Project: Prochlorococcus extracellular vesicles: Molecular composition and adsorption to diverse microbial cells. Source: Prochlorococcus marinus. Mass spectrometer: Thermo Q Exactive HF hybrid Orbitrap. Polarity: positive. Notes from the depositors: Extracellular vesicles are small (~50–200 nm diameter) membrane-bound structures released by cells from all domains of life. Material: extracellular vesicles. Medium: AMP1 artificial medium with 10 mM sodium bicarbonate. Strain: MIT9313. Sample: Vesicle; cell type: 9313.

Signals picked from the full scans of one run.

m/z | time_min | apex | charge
426.868 | 23.86 | 6.9e5 | -
128.954 | 23.87 | 4.9e8 | 1
234.918 | 23.87 | 1.2e8 | -
340.882 | 23.87 | 5.5e7 | 1
636.793 | 23.87 | 9.5e6 | -
769.812 | 23.87 | 2.9e6 | 1
276.914 | 23.87 | 1.9e6 | -
236.933 | 23.87 | 1.7e6 | -
791.793 | 23.87 | 1.5e6 | -
687.802 | 23.87 | 9.7e5 | -
382.878 | 23.87 | 9.5e5 | -
634.819 | 23.87 | 6.7e5 | -
805.760 | 23.87 | 6.3e5 | -
717.331 | 23.87 | 5.4e5 | -
380.874 | 23.89 | 4.0e7 | -
402.882 | 23.89 | 2.4e7 | -
508.847 | 23.89 | 1.0e7 | 1
530.829 | 23.89 | 8.5e6 | -
812.305 | 23.89 | 8.7e5 | -
620.798 | 23.89 | 7.3e5 | -
142.967 | 23.90 | 6.4e5 | -
866.724 | 23.92 | 5.8e5 | -
186.956 | 23.93 | 7.9e5 | -
274.936 | 23.95 | 1.5e7 | 1
208.938 | 23.96 | 3.1e7 | -
169.980 | 23.96 | 1.2e7 | 1
883.763 | 24.00 | 6.0e5 | -
808.799 | 24.02 | 1.6e6 | -
819.790 | 24.02 | 1.5e6 | -
830.781 | 24.02 | 1.1e6 | -
845.717 | 24.02 | 8.5e5 | -
872.773 | 24.02 | 8.4e5 | -
746.799 | 24.02 | 6.7e5 | -
861.781 | 24.03 | 1.4e6 | -
892.782 | 24.03 | 1.2e6 | -
821.763 | 24.03 | 7.4e5 | -
682.826 | 24.03 | 6.0e5 | -
823.736 | 24.03 | 5.8e5 | -
704.808 | 24.03 | 5.4e5 | -
856.708 | 24.05 | 5.5e5 | -
719.744 | 24.06 | 7.9e5 | -
850.791 | 24.08 | 1.9e6 | 1
788.791 | 24.08 | 7.6e5 | -
768.780 | 24.08 | 6.1e5 | -
251.944 | 24.08 | 5.4e5 | -
169.949 | 24.09 | 1.1e6 | -
724.817 | 24.09 | 1.0e6 | -
799.781 | 24.09 | 9.6e5 | -
797.809 | 24.09 | 8.3e5 | -
706.780 | 24.09 | 5.7e5 | -
851.291 | 24.09 | 5.5e5 | 2
684.798 | 24.09 | 5.5e5 | -
839.802 | 24.11 | 1.1e6 | -
834.726 | 24.11 | 7.8e5 | -
852.762 | 24.11 | 6.3e5 | -
105.043 | 24.12 | 2.9e7 | 1
106.972 | 24.12 | 3.6e6 | -
104.009 | 24.12 | 1.8e6 | -
766.808 | 24.12 | 1.3e6 | 1
777.800 | 24.12 | 1.1e6 | -
755.818 | 24.12 | 9.7e5 | -
735.808 | 24.12 | 7.8e5 | -
841.773 | 24.12 | 6.9e5 | -
713.826 | 24.12 | 6.1e5 | -
881.791 | 24.15 | 7.6e5 | -
674.749 | 24.18 | 4.4e6 | -
816.786 | 24.18 | 4.1e6 | 1
652.767 | 24.18 | 3.0e6 | -
780.713 | 24.18 | 2.3e6 | -
838.767 | 24.18 | 2.0e6 | -
736.750 | 24.18 | 1.8e6 | -
714.739 | 24.18 | 1.7e6 | -
798.750 | 24.18 | 1.5e6 | -
758.732 | 24.18 | 1.4e6 | -
820.732 | 24.18 | 1.4e6 | -
842.714 | 24.18 | 1.3e6 | -
858.777 | 24.18 | 1.0e6 | -
827.778 | 24.18 | 8.4e5 | -
860.749 | 24.18 | 7.5e5 | -
774.793 | 24.18 | 7.3e5 | -
743.795 | 24.18 | 6.4e5 | -
785.785 | 24.18 | 6.0e5 | -
396.848 | 24.20 | 1.5e7 | 1
462.820 | 24.20 | 8.7e6 | 1
502.813 | 24.20 | 7.6e6 | 1
568.784 | 24.20 | 7.1e6 | 1
564.839 | 24.20 | 6.2e6 | 1
648.821 | 24.20 | 5.7e6 | 1
502.838 | 24.20 | 5.1e6 | 1
732.804 | 24.20 | 5.1e6 | 1
436.841 | 24.20 | 4.7e6 | -
710.822 | 24.20 | 4.2e6 | 1
670.803 | 24.20 | 4.2e6 | 1
608.777 | 24.20 | 4.1e6 | -
586.821 | 24.20 | 3.9e6 | 1
524.821 | 24.20 | 3.2e6 | -
546.803 | 24.20 | 3.0e6 | -
608.803 | 24.20 | 2.9e6 | -
692.785 | 24.20 | 2.8e6 | -
754.786 | 24.20 | 2.5e6 | -
